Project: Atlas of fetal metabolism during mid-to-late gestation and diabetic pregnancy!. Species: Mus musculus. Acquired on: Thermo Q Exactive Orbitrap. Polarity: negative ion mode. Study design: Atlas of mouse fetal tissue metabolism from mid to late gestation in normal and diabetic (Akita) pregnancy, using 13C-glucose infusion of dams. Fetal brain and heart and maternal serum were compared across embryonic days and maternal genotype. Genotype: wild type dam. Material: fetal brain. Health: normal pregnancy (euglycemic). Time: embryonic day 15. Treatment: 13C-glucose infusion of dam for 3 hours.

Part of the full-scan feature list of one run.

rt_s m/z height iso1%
464 146.0374 2.1e5 -
464 324.0837 2.0e5 -
464 323.0802 2.0e5 -
464 521.1306 2.0e5 28
464 130.9995 1.6e5 -
464 444.1707 1.5e5 -
464 281.0443 1.4e5 -
464 272.0882 1.3e5 -
464 614.1560 1.1e5 -
464 306.2137 1.0e5 -
464 339.0624 9.8e4 -
464 191.0655 7.9e4 -
464 325.0871 7.5e4 -
464 358.0901 7.0e4 -
464 322.0680 7.0e4 -
464 153.5314 6.7e4 -
464 454.1255 6.4e4 -
464 214.0827 6.2e4 -
464 353.0718 5.9e4 -
464 293.0419 5.5e4 -
464 380.0825 4.4e4 -
464 291.0768 3.5e4 -
467 307.1139 1.9e5 -
467 147.0415 1.8e5 -
467 320.0613 1.7e5 -
467 305.9338 1.4e5 -
467 306.1376 1.3e5 -
467 244.1011 1.3e5 -
467 148.0447 1.3e5 -
467 99.0437 5.0e4 -
467 276.1096 5.0e4 -
467 272.0633 4.1e4 -
467 152.0008 3.5e4 -
467 102.0656 3.3e4 -
467 149.1027 2.8e4 -
469 148.0035 1.8e5 -
469 147.0006 1.6e5 -
469 96.9578 1.6e5 -
469 361.1007 1.1e5 -
469 146.0207 1.1e5 -
469 148.0980 1.1e5 -
469 96.9928 9.6e4 -
469 293.0985 8.9e4 -
469 271.0598 8.6e4 -
469 96.9637 8.6e4 -
469 149.0484 8.1e4 -
469 294.1014 6.7e4 -
469 146.0597 6.4e4 -
469 148.0761 6.1e4 -
469 204.0504 6.0e4 -
469 149.0064 4.8e4 -
469 362.1043 4.6e4 -
469 182.0309 4.4e4 -
469 149.0334 4.3e4 -
469 148.0266 4.1e4 -
469 151.0114 3.7e4 -
469 102.0270 3.6e4 -
469 218.0297 3.2e4 -
469 171.1016 3.1e4 -
469 316.0834 3.1e4 -
469 102.0817 2.6e4 -
473 168.0267 2.2e5 -
473 244.0714 1.8e5 -
473 247.0927 1.7e5 -
473 105.0646 1.6e5 -
473 244.0686 1.4e5 -
473 133.0507 1.2e5 -
473 96.9711 1.1e5 -
473 170.0330 1.0e5 -
473 659.2296 1.0e5 63
473 476.1633 8.0e4 -
473 242.0788 7.0e4 -
473 351.0930 7.0e4 -
473 245.0556 7.0e4 -
473 478.1703 6.7e4 -
473 477.1668 6.5e4 -
473 295.1048 5.5e4 -
473 96.9821 5.4e4 -
473 637.1910 5.4e4 -
473 167.0337 5.3e4 -
473 544.1659 5.1e4 -
473 317.0868 4.9e4 -
473 266.0405 4.8e4 -
473 84.0440 4.7e4 -
473 267.0723 4.5e4 -
473 244.0071 3.4e4 -
473 337.1272 2.8e4 -
473 93.0331 2.7e4 -
473 353.0995 2.4e4 -
476 146.0509 2.4e5 -
476 228.0632 2.2e5 -
476 96.9429 1.7e5 -
476 226.0476 1.4e5 -
476 98.9724 1.4e5 -
476 182.9546 1.4e5 -
476 96.9785 1.3e5 -
476 154.0259 1.3e5 -
476 96.9937 1.1e5 -
476 96.9716 9.9e4 -
476 548.1887 9.7e4 -
476 180.9510 8.3e4 -
476 169.0298 8.2e4 -
476 294.0503 7.3e4 -
476 423.0289 6.4e4 -
476 695.2419 6.4e4 -
476 250.0925 5.7e4 -
476 357.1327 5.4e4 -
476 148.0593 5.4e4 -
476 315.0801 5.1e4 -
476 96.9551 5.0e4 -
476 479.1732 4.6e4 -
476 349.1192 4.6e4 -
476 147.0602 3.6e4 -
476 140.0104 3.1e4 -
479 174.0564 2.4e5 -
479 343.0900 1.3e5 -
479 96.9584 1.2e5 -
479 146.0349 1.1e5 -
479 131.9883 8.5e4 -
479 357.1536 7.4e4 -
479 182.9462 4.3e4 -
479 146.0186 3.5e4 -
479 72.0076 3.3e4 -
479 324.0564 3.2e4 -
479 94.9897 2.6e4 -
482 174.0715 2.4e5 -
482 357.1058 2.1e5 -
482 174.0091 2.0e5 -
482 174.0526 1.9e5 -
482 272.0533 1.4e5 -
482 132.0119 6.5e4 -
482 343.1263 6.3e4 -
482 382.0993 5.6e4 -
482 132.0326 5.0e4 -
482 308.0619 4.1e4 -
482 392.0957 3.3e4 -
482 213.0157 3.0e4 -
482 673.2072 2.9e4 -
482 102.0627 2.2e4 -
485 166.0281 2.3e5 -
485 315.0951 2.2e5 33
485 132.0687 1.2e5 -
485 244.1569 9.3e4 -
485 132.0340 7.2e4 -
485 243.9546 6.5e4 -
485 142.0495 5.8e4 -
485 301.0645 3.8e4 -
485 243.0978 3.5e4 -
485 374.0851 3.1e4 -
485 379.0876 3.0e4 -
488 174.0692 2.0e5 -
488 196.0213 1.1e5 -
488 71.0123 9.7e4 -
488 174.0746 8.8e4 -
488 329.0595 7.4e4 -
488 236.0766 7.0e4 -
488 283.0974 6.4e4 -
488 371.0699 6.3e4 -
488 304.0774 4.4e4 -
491 131.0335 8.6e4 -
491 397.1286 8.4e4 -
491 529.1189 5.9e4 -
491 662.1458 5.4e4 -
491 129.0569 2.4e4 -
491 230.9853 2.0e4 -
494 354.0716 1.2e5 -
494 305.0466 1.1e5 -
494 306.0502 1.0e5 -
494 162.0394 9.6e4 -
494 154.0109 8.6e4 -
494 307.0533 8.5e4 -
494 318.0588 6.1e4 -
494 368.0355 5.0e4 -
494 191.0090 4.8e4 -
494 620.1357 4.6e4 -
494 670.1650 4.4e4 -
494 304.0605 3.6e4 -
494 159.0285 3.1e4 -
494 276.1100 2.8e4 -
494 296.0817 2.5e4 -
494 93.0163 2.2e4 -
494 303.0581 2.2e4 -
497 274.1039 1.0e5 -
497 549.0986 8.9e4 -
497 193.0223 7.6e4 -
497 478.0887 7.5e4 -
497 659.1120 7.0e4 -
497 558.0622 6.3e4 -
497 162.0217 5.6e4 -
497 341.1079 5.6e4 -
497 206.0118 5.1e4 -
497 260.0226 4.4e4 -
497 268.0853 3.1e4 -
497 296.0203 3.0e4 -
497 208.0455 2.7e4 -
497 319.0621 2.6e4 -
497 144.0288 2.3e4 -
500 229.0109 2.0e5 -
500 346.0298 1.8e5 -
500 130.0213 1.5e5 14
500 192.9870 1.2e5 -
500 248.9830 9.4e4 -
500 427.0523 9.3e4 -
500 409.0420 8.5e4 -
500 170.9808 6.3e4 -
500 337.0405 4.7e4 -
500 194.0114 3.4e4 -
500 128.9790 3.0e4 -
500 129.0020 2.4e4 -
503 150.9930 2.0e5 -
503 229.0821 1.0e5 -
503 203.0661 8.1e4 -
503 498.0750 7.7e4 -
503 313.0033 7.2e4 -
503 498.0513 6.6e4 -
503 390.9804 6.3e4 -
503 224.0224 4.9e4 -
503 191.0098 4.7e4 -
503 144.0050 4.4e4 -
503 355.0510 3.8e4 -
503 294.9927 3.5e4 -
503 385.0510 3.3e4 -
503 364.9838 2.9e4 -
503 382.9945 2.8e4 -
503 425.0372 2.6e4 -
503 152.9792 2.1e4 -
507 258.0377 2.0e5 -
507 628.0547 1.0e5 27
507 326.0376 1.0e5 -
507 232.0095 8.0e4 -
507 362.0308 7.4e4 -
507 598.0341 7.1e4 -
507 531.0485 6.7e4 -
507 302.9953 6.4e4 -
507 345.0096 6.1e4 -
507 647.0628 6.0e4 -
507 129.0372 5.4e4 -
507 328.0446 5.3e4 -
507 147.0738 5.2e4 -
507 280.0220 5.2e4 -
507 146.9809 4.7e4 -
507 111.0184 4.5e4 -
507 147.0090 4.4e4 -
507 279.0350 4.4e4 -
507 253.0129 4.4e4 -
507 327.0411 4.3e4 -
507 372.9699 3.4e4 -
507 134.9598 2.2e4 -
510 192.0168 1.9e5 -
510 379.0273 1.7e5 15
510 253.0493 1.6e5 -
510 448.0030 1.6e5 -
510 171.0399 1.6e5 -
510 637.0565 1.5e5 -
510 361.0169 1.2e5 -
510 304.0373 1.1e5 56
510 853.0495 1.1e5 -
510 189.0504 9.5e4 -
510 503.9981 8.2e4 -
510 750.0564 8.1e4 -
510 166.0132 7.5e4 -
510 319.0427 7.3e4 -
510 191.9961 7.3e4 -
510 116.9840 7.0e4 -
510 117.0040 5.9e4 -
510 120.9794 4.9e4 -
510 401.0045 4.8e4 -
510 616.1480 3.8e4 -
510 191.0484 3.8e4 -
510 400.0544 3.5e4 -
510 117.0531 3.4e4 -
510 514.0512 3.2e4 -
510 778.0802 2.9e4 -
510 117.9875 2.3e4 -
510 281.2480 2.2e4 -
510 129.0333 1.9e4 -
513 73.0280 2.3e5 -
513 273.0376 2.0e5 13
513 99.0073 1.9e5 -
513 290.9670 1.7e5 -
513 115.0490 1.4e5 -
513 182.9551 1.3e5 -
513 212.5063 1.2e5 -
513 150.0385 1.1e5 -
513 168.9896 1.1e5 -
513 431.0376 9.0e4 -
513 447.9896 7.5e4 -
513 589.0233 7.1e4 -
513 74.0314 6.7e4 -
513 202.0711 5.8e4 -
513 151.0419 4.8e4 -
513 286.0326 3.5e4 -
513 339.0560 3.5e4 -
513 106.5058 3.4e4 -
513 131.0246 3.4e4 -
513 100.0107 3.3e4 -
513 171.9993 3.2e4 -
513 75.0348 3.2e4 -
513 94.9914 3.0e4 -
513 159.0650 2.6e4 -
513 74.9923 2.5e4 -
513 135.0492 2.4e4 -
513 251.0028 2.4e4 -
513 95.0035 2.4e4 -
513 224.0819 2.3e4 -
513 192.0125 2.3e4 -
513 101.0141 2.2e4 -
513 213.0772 2.0e4 -
513 171.0763 1.7e4 -
516 464.0462 1.9e5 -
516 398.1293 1.6e5 19
516 708.0584 1.5e5 20
516 193.0268 1.3e5 20
516 351.0464 1.2e5 -
516 312.0249 6.8e4 -
516 730.0401 4.9e4 -
516 184.9346 3.3e4 -
516 105.0543 2.6e4 -
516 126.0295 2.5e4 -
516 426.0682 1.8e4 -
519 140.0028 1.3e5 -
519 849.0776 1.1e5 -
519 233.0770 8.2e4 -
519 467.0895 7.7e4 -
519 323.0767 7.4e4 -
519 990.0958 6.2e4 -
519 195.9682 5.4e4 -
519 888.1102 3.5e4 -
519 172.0239 3.3e4 -
519 464.0954 3.2e4 -
519 318.9769 2.7e4 -
519 254.0527 2.6e4 -
522 563.0673 2.3e5 -
522 444.0306 1.9e5 -
522 845.1055 1.8e5 -
522 140.0256 1.7e5 -
522 141.0075 1.6e5 -
522 340.9965 1.3e5 -
522 167.9960 1.3e5 -
522 217.9880 1.2e5 -
522 140.0324 1.2e5 -
522 139.9867 1.1e5 -
522 351.0986 1.1e5 -
522 140.0207 1.1e5 -
522 986.1251 8.6e4 -
522 585.0503 8.5e4 -
522 260.0882 8.4e4 -
522 223.9931 8.4e4 -
522 180.0032 7.0e4 -
522 726.0685 6.5e4 -
522 140.0012 6.3e4 -
522 447.0942 5.0e4 -
522 276.0829 5.0e4 -
522 295.0804 4.9e4 -
522 292.0667 4.6e4 -
522 201.0508 4.6e4 -
522 184.9513 4.3e4 -
522 160.0236 3.5e4 -
522 539.1475 3.0e4 -
522 464.0040 2.9e4 -
522 332.0382 2.8e4 -
522 318.9860 2.6e4 -
525 146.0162 2.3e5 -
525 190.0346 1.2e5 -
525 219.0612 1.2e5 -
525 139.9880 1.0e5 -
525 102.0263 8.7e4 -
525 163.0236 8.4e4 -
525 148.0231 8.1e4 -
525 303.0938 7.7e4 -
525 407.1061 7.5e4 -
525 488.0575 7.3e4 -
525 246.0724 6.2e4 -
525 173.0153 4.2e4 -
525 161.0077 4.2e4 -
525 179.9904 4.1e4 -
525 88.9866 3.8e4 -
525 184.9533 3.6e4 -
525 350.0486 3.0e4 -
525 103.0296 3.0e4 -
525 149.0263 2.9e4 -
525 448.1117 2.6e4 -
528 266.0876 2.4e5 -
528 379.0067 2.2e5 -
528 221.0591 1.8e5 -
528 297.9547 1.3e5 -
528 400.9885 1.1e5 -
528 520.0252 9.9e4 -
528 139.9985 8.3e4 -
528 240.0175 6.9e4 -
528 274.1403 6.6e4 -
528 463.0624 4.9e4 -
528 140.0189 4.7e4 -
528 139.9639 4.7e4 -
528 78.9652 3.3e4 -
528 316.0227 3.0e4 -
528 157.0859 1.9e4 -
532 219.9771 1.3e5 -
532 140.0170 1.3e5 -
532 259.9700 1.3e5 -
